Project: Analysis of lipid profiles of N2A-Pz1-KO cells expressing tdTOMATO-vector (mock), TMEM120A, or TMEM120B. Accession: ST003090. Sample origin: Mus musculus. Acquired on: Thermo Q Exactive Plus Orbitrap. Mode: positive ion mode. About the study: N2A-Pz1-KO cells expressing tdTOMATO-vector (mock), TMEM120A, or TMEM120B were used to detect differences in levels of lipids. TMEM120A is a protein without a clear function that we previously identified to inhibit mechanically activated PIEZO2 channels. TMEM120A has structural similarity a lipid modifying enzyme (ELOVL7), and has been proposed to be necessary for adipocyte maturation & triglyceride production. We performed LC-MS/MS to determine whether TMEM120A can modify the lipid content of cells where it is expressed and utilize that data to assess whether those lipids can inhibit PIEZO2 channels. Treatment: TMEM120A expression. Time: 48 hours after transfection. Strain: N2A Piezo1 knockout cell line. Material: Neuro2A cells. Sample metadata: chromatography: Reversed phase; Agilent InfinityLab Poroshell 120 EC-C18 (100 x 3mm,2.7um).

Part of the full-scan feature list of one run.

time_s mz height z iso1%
630 465.3781 1.5e5 1 28
631 422.3470 3.6e5 - -
631 323.2664 1.1e5 - -
631 621.3097 1.1e5 - -
632 487.3599 4.8e5 1 29
632 353.2293 2.1e5 - -
632 325.2133 1.1e5 1 30
632 332.3153 1.1e5 1 24
632 320.2580 2.7e5 - -
632 620.3914 1.8e5 - -
633 348.2740 6.3e5 1 21
633 708.4802 1.2e5 - -
633 374.3068 9.7e4 - -
633 554.4620 9.6e4 1 29
634 369.2396 1.7e5 - -
634 379.2619 1.5e5 1 22
634 628.1941 7.3e4 1 56
636 337.2708 1.9e5 - -
636 315.2889 1.5e5 - -
636 744.4777 1.4e5 1 54
636 875.3639 9.2e4 - -
636 376.3416 2.4e5 - -
636 553.3065 9.3e4 - -
636 427.3314 7.8e4 - -
637 398.3260 1.4e5 - -
637 327.3365 1.3e5 - -
637 679.4730 3.1e5 1 21
637 349.2369 7.7e4 - -
638 552.3031 3.1e5 - -
638 536.3342 1.3e5 1 31
638 337.2820 5.4e5 1 21
638 402.4049 1.3e5 1 26
638 738.4614 1.3e5 1 42
638 403.2814 1.1e5 - -
639 304.2606 4.0e5 1 21
639 508.3748 6.3e5 1 31
639 654.3678 1.4e5 1 36
639 724.4459 1.1e5 1 51
639 416.4205 7.4e4 - -
640 510.4353 9.0e4 - -
640 558.3548 2.1e5 - -
640 360.3578 1.2e5 1 24
642 420.3314 2.1e5 1 24
642 425.2868 2.0e5 1 23
642 320.3155 1.1e5 - -
642 637.4678 7.5e4 2 56
642 314.3048 2.0e5 - -
642 453.3181 1.6e5 1 29
642 321.2786 7.4e4 - -
642 309.2786 7.3e4 - -
643 401.3410 3.1e5 - -
643 538.3862 2.2e5 1 34
643 303.2889 1.5e5 - -
643 615.4546 7.3e4 - -
644 532.3733 7.2e5 1 30
644 359.3136 1.0e5 - -
644 325.2707 9.2e4 - -
644 576.4017 2.5e5 1 35
645 584.4280 4.9e5 1 32
645 402.3443 9.3e4 - -
645 606.4101 9.1e4 - -
645 386.3253 4.1e5 1 24
645 358.3099 3.3e5 - -
646 456.4042 9.1e4 1 32
646 339.2889 4.0e5 1 22
646 381.3699 3.6e5 1 23
646 364.3432 2.5e5 1 23
647 710.4961 1.5e5 1 40
647 568.4929 4.2e5 - -
647 417.3356 2.5e5 1 35
647 449.3616 2.3e5 1 31
647 662.4018 1.4e5 - -
647 583.5121 1.2e5 - -
647 402.2270 9.0e4 - -
647 346.3319 7.6e4 - -
647 593.4415 7.4e4 - -
648 457.3286 2.8e5 1 25
648 402.3573 1.5e5 - -
648 332.2793 1.1e5 - -
648 399.3253 9.9e4 1 27
648 648.4228 9.8e4 - -
648 462.3952 9.7e4 - -
648 488.3107 9.5e4 1 28
648 702.4693 7.9e4 1 46
648 526.4461 1.0e5 1 39
649 582.5086 2.8e5 - -
649 492.4617 2.3e5 1 34
649 434.3640 1.7e5 - -
649 452.3732 1.4e5 1 33
649 438.3232 1.2e5 1 23
650 439.3196 4.7e5 1 24
650 504.4424 1.6e5 1 29
650 569.4964 1.5e5 - -
650 478.4461 5.0e5 1 30
650 422.3833 2.2e5 1 27
650 363.2977 1.1e5 - -
651 556.3368 2.5e5 1 30
651 490.3264 2.3e5 1 23
651 429.2972 1.8e5 1 26
651 464.4304 9.3e4 1 31
651 680.4865 8.9e4 - -
651 518.4576 7.4e4 - -
652 309.2895 3.3e5 1 22
652 368.4246 9.0e4 - -
653 682.5010 3.6e5 1 43
653 383.3303 1.9e5 1 33
653 506.4565 1.1e5 - -
653 518.4412 9.2e4 - -
653 536.3613 7.7e4 - -
654 326.2798 7.3e4 - -
654 441.3334 4.4e5 1 33
654 448.3626 2.3e5 - -
655 409.3113 1.4e5 - -
655 424.3416 7.3e4 - -
655 436.3781 5.2e5 1 33
656 487.4464 7.2e5 1 31
656 464.4094 1.4e5 - -
656 446.3471 7.9e4 - -
657 385.2943 9.6e4 1 29
657 323.2943 8.5e4 - -
658 736.5117 8.8e4 1 46
658 355.2838 8.0e4 - -
658 453.2184 1.3e5 1 34
658 660.4227 1.1e5 - -
659 402.3210 3.8e5 1 25
659 407.2765 2.9e5 1 21
659 554.3391 1.4e5 - -
660 462.4147 1.5e5 - -
660 664.4542 1.1e5 - -
660 504.4618 8.6e4 1 30
660 706.5014 1.3e5 1 50
660 465.3353 9.0e4 1 27
661 417.3569 5.5e5 1 27
661 347.2770 4.6e5 - -
661 746.4936 1.9e5 1 41
661 582.3760 1.4e5 - -
661 351.2290 6.8e5 1 27
661 440.3423 4.7e5 1 15
661 708.5169 1.1e5 1 51
662 343.2030 7.3e4 1 32
663 540.3233 1.8e5 1 36
663 637.3047 7.6e4 1 34
664 439.2028 7.3e4 - -
664 349.2107 1.1e5 1 33
664 325.2108 1.0e5 - -
665 328.3206 2.6e5 1 25
666 708.4802 2.6e5 1 46
666 367.2814 9.5e4 1 24
667 305.2443 8.9e4 1 29
668 400.3417 1.2e5 - -
668 608.3917 1.2e5 - -
668 405.2970 1.0e5 - -
668 664.4904 1.6e5 - -
669 750.5271 5.1e5 - -
669 574.3837 1.5e5 1 30
669 560.3705 1.3e5 1 31
669 718.5008 5.6e5 1 41
669 772.5090 1.1e5 - -
670 411.3075 7.4e5 - -
670 408.3079 6.1e5 - -
670 300.2893 1.1e5 - -
670 751.5304 2.3e5 1 27
671 431.3838 4.4e5 1 27
671 362.3622 5.1e5 - -
671 655.5839 4.9e5 - -
672 353.3044 2.4e5 - -
672 383.2933 1.8e5 - -
672 412.3108 1.7e5 - -
672 348.3466 1.3e5 - -
672 459.4150 1.2e5 - -
672 377.3366 9.0e4 - -
672 355.2603 2.3e5 1 22
672 360.3276 2.2e5 1 33
673 656.5873 2.0e5 1 25
673 562.3497 9.9e4 1 41
673 1115.1206 7.6e4 - -
673 363.3655 1.2e5 - -
674 622.5738 9.7e4 1 47
674 306.2763 6.2e5 - -
675 422.3833 1.5e5 1 22
675 561.4174 1.3e5 - -
675 427.3388 1.9e5 1 28
675 474.3127 1.1e5 1 40
675 575.4330 1.1e5 - -
675 405.3568 8.7e4 - -
676 329.3522 1.6e5 1 26
676 483.3464 1.5e5 - -
677 510.3550 2.4e5 1 29
677 307.2796 1.2e5 - -
678 579.4208 1.9e5 1 21
679 616.3965 1.1e5 - -
680 332.3155 3.0e5 1 28
681 578.4173 5.5e5 - -
681 353.2445 4.2e5 - -
681 600.3993 1.2e5 - -
681 455.3337 3.7e5 1 29
681 351.3226 1.4e5 - -
681 668.4490 7.4e4 - -
682 432.3677 1.4e5 - -
682 354.2479 1.1e5 - -
682 383.3516 8.9e4 1 27
683 734.4957 3.6e5 1 43
683 388.3779 2.5e5 - -
683 315.2890 2.2e5 1 26
683 391.2982 2.1e5 1 24
683 433.3516 2.0e5 1 25
683 756.4776 1.0e5 1 39
683 384.3658 1.0e5 - -
683 972.4717 9.9e4 - -
683 907.3488 8.9e4 1 62
683 423.3551 8.2e4 - -
683 450.3783 3.0e5 - -
683 401.3731 3.0e5 1 27
683 902.3935 1.4e5 1 71
683 458.3986 1.3e5 - -
683 376.3054 8.4e4 - -
684 386.3430 2.8e5 1 29
684 732.5145 2.7e5 1 40
684 385.3465 1.1e5 - -
684 302.2143 8.9e4 - -
684 361.3499 5.9e5 - -
684 372.2925 4.9e5 1 24
684 710.5321 4.4e5 1 44
684 678.5058 3.3e5 1 40
684 320.2918 1.3e5 - -
684 885.3666 1.3e5 1 58
684 367.3353 1.0e5 - -
684 405.3447 9.7e4 - -
684 335.2551 9.3e4 - -
684 393.1692 8.1e4 - -
685 344.3234 4.9e5 1 11
685 324.2892 1.7e5 - -
685 764.5428 1.2e5 - -
685 304.2606 7.4e4 - -
685 383.3625 4.1e5 - -
685 332.2918 2.6e5 - -
685 580.3343 1.2e5 1 30
685 776.5795 1.2e5 1 52
685 774.5631 1.2e5 1 58
685 372.3466 1.1e5 - -
685 383.2130 9.1e4 - -
685 437.3231 7.6e4 - -
686 375.1561 2.6e5 1 24
686 365.1354 1.9e5 1 25
686 355.3678 9.7e4 - -
686 560.3940 9.6e4 1 47
686 403.3415 8.5e4 - -
686 558.3524 5.9e5 1 29
686 442.3521 4.9e5 1 28
686 464.3341 2.9e5 1 26
686 430.3694 9.5e4 1 39
686 700.4538 9.2e4 1 48
686 482.4198 9.0e4 1 45
686 451.3818 7.9e4 - -
687 341.3045 7.0e5 1 25
687 841.5062 5.7e5 1 45
687 407.2933 2.8e5 1 24
687 338.2741 2.5e5 - -
687 524.3941 2.2e5 1 41
687 477.3932 2.0e5 - -
687 487.3750 1.7e5 1 31
687 538.3771 1.6e5 - -
687 863.4881 1.5e5 1 61
687 406.2969 8.2e4 - -
687 431.2452 7.7e4 - -
687 337.1041 1.9e5 - -
687 774.5247 1.3e5 1 46
687 417.3357 1.1e5 1 34
687 478.1773 7.8e4 - -
687 826.5065 7.3e4 1 55
688 301.2109 4.6e5 - -
688 402.3380 3.5e5 - -
688 1005.0123 1.1e5 - -
688 510.4512 1.0e5 1 39
688 397.2709 7.8e4 - -
688 384.3335 7.6e4 - -
688 502.4097 4.2e5 - -
688 358.3311 3.7e5 - -
688 404.3728 2.1e5 1 29
688 355.2838 1.0e5 - -
688 1153.1726 9.1e4 - -
688 446.3467 8.9e4 - -
689 460.3626 5.3e5 - -
689 385.3412 9.9e4 - -
689 327.2889 7.5e4 - -
690 388.3890 1.3e5 - -
690 365.3130 5.4e5 1 23
690 677.8950 1.2e5 - -
690 976.5594 1.1e5 - -
690 604.4328 1.0e5 - -
690 392.3727 8.8e4 - -
690 552.4981 7.6e4 1 42
691 461.3661 1.4e5 - -
691 736.5479 1.4e5 - -
691 488.3940 1.3e5 - -
691 704.5215 1.1e5 1 42
692 516.4255 1.4e5 - -
692 503.4131 1.4e5 - -
692 766.4854 1.1e5 1 42
692 596.5241 7.6e4 - -
693 379.3290 3.2e5 1 20
693 453.3180 1.6e5 - -
693 748.5484 1.5e5 1 49
693 678.3966 1.1e5 2 53
693 562.3861 4.1e5 1 33
693 423.3228 1.5e5 1 38
693 430.4363 1.0e5 - -
694 362.2895 2.2e5 - -
694 401.3409 6.4e5 1 27
694 448.3625 1.9e5 1 24
694 329.2446 1.7e5 1 20
695 381.3469 1.3e5 - -
695 367.3202 7.7e4 - -
695 342.3362 1.4e5 1 23
695 747.5354 1.1e5 - -
696 538.4226 1.7e5 - -
696 348.3467 1.3e5 - -
696 374.3049 1.1e5 1 28
696 550.4096 7.4e4 - -
696 363.2864 4.5e5 1 25
696 351.2865 3.6e5 1 21
696 402.3572 3.1e5 1 28
696 335.3028 2.2e5 1 22
696 444.4518 1.3e5 1 28
696 468.3677 1.1e5 1 33
696 800.5403 8.1e4 1 48
697 327.2265 5.0e5 1 21
697 407.3126 2.5e5 - -
697 746.5320 2.3e5 - -
697 778.5583 1.7e5 1 53
697 385.3307 1.6e5 1 28
697 409.2296 8.9e4 - -
697 584.3680 7.7e4 - -
697 490.3497 7.3e4 - -
697 313.3208 6.8e5 1 22
697 311.2941 5.0e5 - -
697 353.3020 2.3e5 1 24
697 331.3202 1.8e5 1 22
697 397.3417 7.5e4 - -
698 371.3627 6.5e5 1 25
698 356.2790 2.1e5 1 21
698 393.3445 1.7e5 1 19
698 472.4831 1.1e5 1 30
698 950.6340 8.2e4 - -
698 300.2892 1.6e5 - -
699 462.3952 2.5e5 - -
699 798.2776 2.7e5 - -
699 458.4674 2.0e5 1 35
699 312.2973 1.2e5 - -
699 494.3599 1.0e5 - -
699 538.4100 8.3e4 - -
699 337.3288 7.7e4 - -
699 301.2925 7.5e4 - -
699 414.3573 7.4e4 - -
700 467.3508 5.1e5 - -
700 450.4146 1.6e5 1 25
700 490.4266 1.1e5 1 38
700 520.4930 1.6e5 - -
700 485.3613 1.3e5 - -
700 466.3545 1.3e5 - -
700 476.3941 1.0e5 - -
701 506.4774 3.7e5 1 36
701 821.3537 1.2e5 - -
701 457.3282 1.4e5 1 29
701 358.3075 1.0e5 - -
701 532.4736 9.9e4 - -
701 799.2809 9.2e4 - -
701 492.4614 8.8e4 - -
701 863.4010 7.8e4 - -
702 777.2991 2.4e5 1 23
702 468.3543 1.3e5 - -
702 336.3255 3.3e5 - -
703 752.5424 4.7e5 1 42
703 354.3109 7.6e4 - -
703 442.3371 7.3e4 - -
703 355.2602 2.3e5 - -
704 720.5164 4.8e5 1 41
704 328.3204 9.2e4 - -
704 350.3048 5.3e5 1 31
704 461.3983 2.1e5 - -
704 441.3341 2.0e5 - -
704 422.3258 1.5e5 - -
704 429.4046 1.3e5 - -
704 632.3889 1.3e5 - -
704 414.4300 8.4e4 - -
704 759.2880 8.0e4 - -
705 450.3570 1.3e5 1 38
706 369.3468 1.1e5 - -
706 429.2098 9.2e4 - -
706 758.2846 2.4e5 - -
706 424.2543 1.7e5 1 24
707 464.3729 6.6e5 1 30
707 610.4070 5.7e5 1 38
707 494.3324 8.9e4 - -
707 452.2855 7.8e4 - -
707 596.5089 7.5e4 1 45
708 749.5421 2.4e5 1 47
708 383.3626 2.3e5 1 30
708 383.3149 1.9e5 - -
708 327.3364 9.2e4 - -
